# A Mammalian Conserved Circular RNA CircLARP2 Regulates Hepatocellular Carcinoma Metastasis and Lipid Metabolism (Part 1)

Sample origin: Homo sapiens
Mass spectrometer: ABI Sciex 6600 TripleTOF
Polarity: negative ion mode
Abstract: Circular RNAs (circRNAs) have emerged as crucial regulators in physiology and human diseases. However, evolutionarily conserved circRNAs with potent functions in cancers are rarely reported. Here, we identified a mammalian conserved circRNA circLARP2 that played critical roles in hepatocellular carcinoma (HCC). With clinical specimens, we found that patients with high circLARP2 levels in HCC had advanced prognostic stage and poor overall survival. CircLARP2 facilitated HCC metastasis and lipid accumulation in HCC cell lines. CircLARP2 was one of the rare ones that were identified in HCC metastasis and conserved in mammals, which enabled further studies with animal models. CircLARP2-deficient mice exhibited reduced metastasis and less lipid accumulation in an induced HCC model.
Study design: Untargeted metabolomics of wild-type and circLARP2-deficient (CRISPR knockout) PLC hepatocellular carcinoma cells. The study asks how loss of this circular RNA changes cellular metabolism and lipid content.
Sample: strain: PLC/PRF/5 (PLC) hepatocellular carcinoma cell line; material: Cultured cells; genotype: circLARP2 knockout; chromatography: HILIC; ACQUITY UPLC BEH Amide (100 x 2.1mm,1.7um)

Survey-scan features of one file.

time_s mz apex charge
374 421.140 3.3e3 -
374 526.128 3.1e3 1
374 203.051 2.3e3 -
374 707.198 2.3e3 1
374 454.123 1.9e3 -
374 213.016 1.9e3 -
374 328.149 1.8e3 -
374 241.329 1.7e3 -
374 62.963 1.6e3 -
374 402.167 1.5e3 -
374 315.124 1.2e3 -
374 770.305 1.1e3 -
374 832.305 1.1e3 -
374 513.201 1.1e3 -
375 573.219 7.5e3 1
375 504.142 5.0e3 1
375 830.327 3.1e3 1
375 526.121 2.7e3 1
375 157.123 2.6e3 -
375 185.023 2.6e3 -
375 344.109 2.3e3 -
375 444.210 1.7e3 -
375 313.152 1.6e3 -
375 379.017 1.2e3 -
375 329.142 1.2e3 -
375 230.023 1.2e3 -
375 99.044 7.4e3 1
375 187.109 4.2e3 -
375 319.091 2.8e3 -
375 384.189 2.7e3 -
375 314.134 2.6e3 -
375 112.040 2.1e3 -
375 253.010 1.9e3 -
375 396.115 1.4e3 -
375 424.097 1.3e3 -
375 163.052 1.2e3 -
376 152.996 8.7e3 1
376 410.097 8.6e3 1
376 285.082 1.8e3 -
376 341.143 1.2e3 -
377 289.104 7.8e3 -
377 170.046 1.6e3 -
377 311.085 1.3e3 -
377 430.233 1.2e3 -
377 566.292 2.5e3 -
377 507.149 1.6e3 -
378 213.051 6.7e3 -
378 139.052 4.8e3 -
378 151.051 3.8e3 -
378 229.028 2.8e3 -
378 203.049 2.6e3 -
378 125.071 2.1e3 -
378 355.201 2.0e3 -
378 399.198 1.4e3 -
378 248.969 1.1e3 -
379 408.128 4.4e3 -
379 157.062 1.9e3 -
379 715.353 1.8e3 -
379 529.158 1.5e3 -
379 290.092 1.5e3 -
379 307.083 1.3e3 -
380 630.140 2.2e3 -
380 548.184 1.9e3 -
380 715.359 1.8e3 -
380 218.077 1.3e3 -
380 507.231 1.2e3 -
380 479.118 8.0e3 -
380 443.140 4.6e3 1
380 756.301 4.2e3 1
380 369.179 3.9e3 -
380 283.029 3.4e3 -
380 481.113 3.3e3 -
380 531.290 3.0e3 1
380 373.184 2.8e3 -
380 202.081 2.4e3 -
380 575.197 2.0e3 1
380 259.128 1.6e3 -
380 303.131 1.6e3 -
380 171.141 1.6e3 -
380 255.111 1.1e3 -
380 508.146 1.1e3 -
381 131.047 6.9e3 -
381 261.058 4.2e3 -
381 284.096 4.0e3 -
381 418.183 3.9e3 -
381 193.035 3.5e3 -
381 283.035 3.4e3 -
381 113.036 2.3e3 -
381 618.247 2.2e3 -
381 282.064 2.1e3 -
381 160.062 2.1e3 -
381 372.101 2.0e3 -
381 519.235 1.9e3 -
381 228.098 1.7e3 -
381 145.098 1.7e3 -
381 329.216 1.7e3 -
381 194.047 1.6e3 -
381 357.144 1.4e3 -
381 381.101 1.4e3 -
381 358.126 1.4e3 -
